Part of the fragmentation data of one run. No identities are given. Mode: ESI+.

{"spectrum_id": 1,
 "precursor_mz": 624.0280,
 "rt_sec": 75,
 "mz_values": [393.9711, 477.9900, 540.0045, 622.0290],
 "intensity_values": [65, 53, 109, 1000]}

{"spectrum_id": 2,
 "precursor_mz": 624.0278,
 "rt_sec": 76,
 "mz_values": [331.9549, 455.9871, 477.9890, 540.0058, 622.0288],
 "intensity_values": [42, 56, 67, 111, 1000]}

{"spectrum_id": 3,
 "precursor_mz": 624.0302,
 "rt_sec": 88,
 "mz_values": [393.9686, 455.9870, 475.9923, 477.9912, 540.0062, 622.0285],
 "intensity_values": [63, 44, 49, 67, 103, 1000]}

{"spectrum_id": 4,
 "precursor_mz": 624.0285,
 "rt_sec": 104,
 "mz_values": [289.9446, 393.9724, 413.9755, 455.9881, 475.9934, 477.9930, 540.0058, 622.0294],
 "intensity_values": [44, 58, 52, 41, 42, 48, 101, 1000]}

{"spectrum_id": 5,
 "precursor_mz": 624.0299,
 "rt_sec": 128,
 "mz_values": [393.9718, 477.9893, 540.0083, 622.0281],
 "intensity_values": [66, 45, 105, 1000]}

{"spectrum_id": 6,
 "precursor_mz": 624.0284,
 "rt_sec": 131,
 "mz_values": [331.9525, 393.9691, 413.9777, 477.9898, 540.0065, 558.0189, 622.0278, 624.0320],
 "intensity_values": [44, 61, 53, 58, 139, 49, 1000, 53]}

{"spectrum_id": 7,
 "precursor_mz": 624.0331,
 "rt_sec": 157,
 "mz_values": [331.9541, 477.9890, 540.0076, 622.0286],
 "intensity_values": [47, 66, 122, 1000]}

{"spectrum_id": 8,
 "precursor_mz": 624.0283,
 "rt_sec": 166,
 "mz_values": [289.9440, 393.9714, 415.9725, 455.9881, 477.9915, 540.0079, 622.0271],
 "intensity_values": [47, 70, 44, 58, 55, 108, 1000]}

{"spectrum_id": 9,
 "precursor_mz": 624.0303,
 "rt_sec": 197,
 "mz_values": [289.9428, 393.9739, 477.9894, 540.0079, 558.0143, 622.0297],
 "intensity_values": [55, 62, 48, 113, 55, 1000]}

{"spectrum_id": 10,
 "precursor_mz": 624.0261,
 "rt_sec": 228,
 "mz_values": [477.9879, 540.0068, 622.0289],
 "intensity_values": [53, 113, 1000]}

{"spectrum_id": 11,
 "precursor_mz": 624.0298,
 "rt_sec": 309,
 "mz_values": [393.9692, 540.0069, 622.0286],
 "intensity_values": [44, 109, 1000]}

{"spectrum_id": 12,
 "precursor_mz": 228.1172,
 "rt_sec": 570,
 "mz_values": [140.0384, 158.0492, 207.6062, 208.5962, 216.6119, 217.1125, 217.6151, 225.6167],
 "intensity_values": [58, 55, 262, 78, 1000, 207, 65, 101]}

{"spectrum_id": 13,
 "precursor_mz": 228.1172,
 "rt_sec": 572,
 "mz_values": [140.0391, 158.0492, 192.0874, 208.1072, 217.1132, 226.1174],
 "intensity_values": [148, 143, 125, 250, 1000, 111]}

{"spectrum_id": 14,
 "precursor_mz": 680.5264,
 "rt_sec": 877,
 "mz_values": [231.1424, 350.2578, 350.7586, 351.2610, 353.2656, 354.2692, 515.3953, 515.8978, 516.3970],
 "intensity_values": [114, 453, 147, 58, 1000, 134, 330, 217, 70]}

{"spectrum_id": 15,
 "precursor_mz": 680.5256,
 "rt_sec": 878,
 "mz_values": [231.1441, 350.2573, 350.7589, 351.2597, 353.2657, 354.2690, 515.3958, 515.8965, 516.4003],
 "intensity_values": [92, 475, 172, 45, 1000, 160, 331, 191, 72]}

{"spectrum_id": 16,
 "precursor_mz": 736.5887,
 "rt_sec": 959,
 "mz_values": [112.0282, 245.1581, 378.2889, 378.7903, 379.2911, 381.2969, 382.3011, 557.4437, 557.9445, 558.4467, 558.9457],
 "intensity_values": [47, 302, 477, 194, 84, 1000, 178, 320, 253, 138, 47]}

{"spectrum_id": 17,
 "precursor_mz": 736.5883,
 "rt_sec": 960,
 "mz_values": [245.1588, 378.2899, 378.7910, 379.2915, 381.2971, 382.3022, 557.4427, 557.9431, 558.4451],
 "intensity_values": [317, 412, 213, 82, 1000, 149, 383, 308, 87]}

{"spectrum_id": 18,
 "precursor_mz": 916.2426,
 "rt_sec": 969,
 "mz_values": [378.2893, 378.7907, 379.2919, 557.4439, 557.9454, 558.4454, 558.9461, 736.6026, 737.1008],
 "intensity_values": [1000, 446, 127, 598, 380, 172, 47, 47, 52]}

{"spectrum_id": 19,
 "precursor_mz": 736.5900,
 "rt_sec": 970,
 "mz_values": [245.1585, 378.2891, 378.7907, 379.2913, 381.2973, 382.3006, 557.4423, 557.9443, 558.4452],
 "intensity_values": [53, 473, 216, 64, 1000, 161, 246, 196, 73]}

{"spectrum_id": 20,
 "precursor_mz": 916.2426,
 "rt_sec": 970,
 "mz_values": [378.2891, 378.7906, 379.2925, 557.4422, 557.9446, 558.4464, 736.5954],
 "intensity_values": [1000, 467, 131, 526, 366, 133, 46]}

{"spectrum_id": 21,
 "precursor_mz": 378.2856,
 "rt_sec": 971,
 "mz_values": [95.0854, 112.0276, 131.0013, 149.0123, 223.0491, 245.1580, 323.2250, 341.2365, 359.2442, 378.2885],
 "intensity_values": [79, 190, 299, 101, 75, 51, 171, 217, 87, 1000]}

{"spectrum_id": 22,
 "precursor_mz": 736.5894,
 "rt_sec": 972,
 "mz_values": [245.1591, 378.2903, 378.7927, 379.2935, 379.7945, 381.2987, 382.3022, 415.2749, 557.4427, 557.9454],
 "intensity_values": [203, 973, 674, 266, 50, 1000, 266, 40, 94, 70]}

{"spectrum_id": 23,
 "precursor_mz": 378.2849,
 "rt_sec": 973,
 "mz_values": [95.0866, 112.0275, 131.0012, 149.0127, 223.0482, 245.1591, 323.2270, 341.2361, 359.2497, 378.2888],
 "intensity_values": [49, 176, 272, 80, 109, 49, 158, 167, 134, 1000]}

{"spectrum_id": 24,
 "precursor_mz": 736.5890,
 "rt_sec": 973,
 "mz_values": [245.1586, 378.2889, 378.7910, 379.2919, 381.2967, 382.3008, 557.4423, 557.9443, 558.4459],
 "intensity_values": [49, 416, 191, 58, 1000, 175, 211, 158, 64]}

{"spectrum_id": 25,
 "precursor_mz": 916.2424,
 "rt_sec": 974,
 "mz_values": [378.2889, 378.7908, 379.2923, 557.4429, 557.9446, 558.4462],
 "intensity_values": [1000, 440, 109, 485, 347, 142]}

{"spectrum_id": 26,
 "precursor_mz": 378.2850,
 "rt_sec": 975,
 "mz_values": [95.0856, 112.0281, 131.0011, 149.0112, 223.0489, 245.1570, 323.2253, 341.2377, 359.2477, 378.2885],
 "intensity_values": [65, 285, 327, 95, 129, 88, 232, 147, 121, 1000]}

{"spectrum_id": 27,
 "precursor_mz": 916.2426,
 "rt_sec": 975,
 "mz_values": [378.2890, 378.7910, 379.2913, 557.4427, 557.9438, 558.4460, 736.5933, 737.0949],
 "intensity_values": [1000, 464, 125, 504, 377, 129, 55, 43]}

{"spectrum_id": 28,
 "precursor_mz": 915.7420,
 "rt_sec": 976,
 "mz_values": [378.2893, 378.7910, 379.2918, 557.4426, 557.9457, 558.4460, 558.9485, 736.5995, 737.1013],
 "intensity_values": [1000, 431, 93, 628, 418, 168, 46, 49, 53]}

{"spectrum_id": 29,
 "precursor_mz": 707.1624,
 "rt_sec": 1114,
 "mz_values": [73.0470, 707.1680],
 "intensity_values": [37, 1000]}

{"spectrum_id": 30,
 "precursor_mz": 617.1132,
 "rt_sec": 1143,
 "mz_values": [283.0489, 617.1188],
 "intensity_values": [36, 1000]}

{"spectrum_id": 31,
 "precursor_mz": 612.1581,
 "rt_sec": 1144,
 "mz_values": [73.0472, 149.0458, 207.0312, 208.0343, 223.0632, 224.0636, 225.0429, 226.0442, 266.9982, 281.0505, 282.0531, 283.0474, 285.0092, 297.0824, 298.0839, 299.0615, 300.0625, 301.0595, 355.0694, 356.0704, 357.0654, 371.1008, 372.1011, 373.0829, 374.0807, 595.1390, 612.1602],
 "intensity_values": [203, 51, 390, 62, 1000, 179, 559, 98, 145, 693, 159, 92, 200, 789, 182, 801, 206, 96, 628, 208, 111, 247, 81, 132, 41, 64, 50]}

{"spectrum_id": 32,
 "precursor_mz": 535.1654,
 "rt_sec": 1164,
 "mz_values": [73.0474, 91.0572, 147.0653, 148.0669, 149.0448, 150.0447, 167.0551, 207.0309, 221.0841, 222.0840, 223.0809, 225.0421, 239.0949, 240.0960, 266.9998, 281.0508, 285.0100, 295.1049, 299.0604, 341.0175, 344.9762, 355.0696, 359.0294, 415.0360, 429.0887, 517.1603, 518.1614],
 "intensity_values": [937, 49, 692, 102, 758, 84, 167, 186, 1000, 141, 78, 342, 596, 97, 79, 151, 86, 137, 136, 120, 100, 186, 138, 60, 152, 177, 83]}

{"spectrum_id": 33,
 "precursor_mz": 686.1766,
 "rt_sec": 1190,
 "mz_values": [73.0469, 147.0656, 149.0443, 207.0321, 208.0324, 223.0632, 224.0636, 225.0432, 266.9983, 281.0506, 282.0514, 285.0091, 297.0814, 298.0817, 299.0620, 300.0612, 341.0165, 355.0698, 356.0699, 357.0673, 359.0281, 371.1006, 372.1013, 373.0844, 429.0887, 686.1803],
 "intensity_values": [325, 48, 101, 252, 51, 1000, 115, 398, 189, 545, 143, 220, 245, 81, 575, 104, 112, 742, 214, 102, 91, 725, 263, 208, 113, 288]}

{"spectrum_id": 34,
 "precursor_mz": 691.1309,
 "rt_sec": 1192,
 "mz_values": [73.0468, 207.0329, 209.0289, 223.0636, 224.0650, 225.0436, 268.9951, 281.0516, 282.0509, 283.0487, 284.0507, 299.0617, 300.0631, 301.0580, 355.0692, 357.0673, 358.0663, 373.1003, 689.1814, 691.1376],
 "intensity_values": [18, 19, 16, 30, 25, 22, 18, 26, 20, 30, 14, 21, 16, 18, 14, 23, 16, 30, 22, 1000]}

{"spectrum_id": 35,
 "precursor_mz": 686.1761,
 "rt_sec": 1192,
 "mz_values": [73.0470, 147.0647, 149.0444, 207.0319, 208.0327, 223.0634, 224.0638, 225.0428, 226.0434, 266.9984, 267.9983, 281.0509, 282.0530, 283.0497, 285.0100, 286.0100, 297.0823, 298.0833, 299.0616, 300.0618, 301.0600, 341.0187, 342.0178, 355.0696, 356.0706, 357.0681, 359.0285, 371.1009, 372.1012, 373.0884, 429.0885, 430.0910, 445.1185, 686.1818],
 "intensity_values": [331, 42, 62, 463, 49, 1000, 200, 512, 134, 255, 72, 784, 161, 104, 244, 71, 371, 88, 707, 164, 83, 135, 48, 889, 282, 115, 141, 891, 299, 210, 150, 53, 43, 396]}

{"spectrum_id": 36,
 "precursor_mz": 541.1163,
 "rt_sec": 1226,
 "mz_values": [73.0473, 147.0652, 149.0459, 151.0413, 281.0497, 283.0490, 284.0475, 301.0574, 302.0582, 541.1199],
 "intensity_values": [14, 14, 13, 13, 12, 26, 16, 19, 13, 1000]}

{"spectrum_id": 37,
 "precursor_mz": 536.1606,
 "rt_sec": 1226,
 "mz_values": [73.0471, 147.0655, 148.0662, 149.0446, 150.0455, 167.0550, 207.0316, 221.0842, 223.0640, 225.0430, 239.0946, 265.0195, 281.0510, 282.0515, 283.0489, 299.0616, 300.0622, 301.0589, 326.9656, 327.9661, 341.0176, 344.9758, 345.9793, 359.0295, 415.0373, 503.1078, 504.1072, 505.1034, 519.1377, 520.1395, 521.1379, 536.1658],
 "intensity_values": [332, 516, 73, 489, 53, 113, 70, 154, 75, 118, 87, 46, 960, 215, 112, 1000, 228, 109, 128, 58, 63, 167, 45, 72, 110, 326, 132, 94, 255, 88, 58, 186]}

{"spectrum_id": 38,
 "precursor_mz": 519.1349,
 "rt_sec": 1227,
 "mz_values": [73.0470, 147.0651, 148.0660, 149.0445, 150.0460, 167.0563, 207.0308, 221.0844, 223.0623, 225.0425, 239.0966, 265.0198, 281.0509, 282.0513, 283.0452, 299.0616, 300.0615, 301.0598, 326.9655, 341.0183, 344.9764, 359.0279, 415.0365, 416.0383, 503.1065, 504.1066, 505.1053],
 "intensity_values": [356, 582, 74, 621, 61, 144, 61, 138, 75, 113, 90, 99, 1000, 269, 145, 946, 240, 80, 133, 68, 136, 64, 194, 95, 165, 92, 48]}

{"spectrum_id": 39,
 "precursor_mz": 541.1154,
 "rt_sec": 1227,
 "mz_values": [73.0481, 147.0662, 149.0449, 151.0415, 281.0488, 282.0532, 283.0487, 284.0485, 299.0623, 300.0619, 301.0593, 302.0593, 506.1049, 507.1064, 541.1202],
 "intensity_values": [6, 10, 8, 6, 5, 9, 19, 15, 6, 9, 14, 10, 10, 7, 1000]}

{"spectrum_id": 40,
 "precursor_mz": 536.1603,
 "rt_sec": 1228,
 "mz_values": [73.0472, 147.0652, 148.0654, 149.0447, 150.0452, 167.0553, 207.0316, 221.0842, 223.0634, 225.0429, 239.0944, 281.0507, 282.0518, 283.0479, 299.0614, 300.0626, 301.0586, 326.9659, 341.0176, 344.9768, 359.0284, 415.0363, 416.0362, 503.1071, 504.1069, 505.1062, 519.1385, 520.1382, 521.1363, 536.1644],
 "intensity_values": [263, 434, 55, 380, 45, 76, 62, 109, 67, 78, 70, 1000, 233, 101, 796, 174, 76, 130, 75, 109, 63, 107, 52, 383, 171, 103, 232, 104, 55, 215]}

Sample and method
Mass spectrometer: impact
Run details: run type: blank
Study: Burkholderia trimethoprim LB
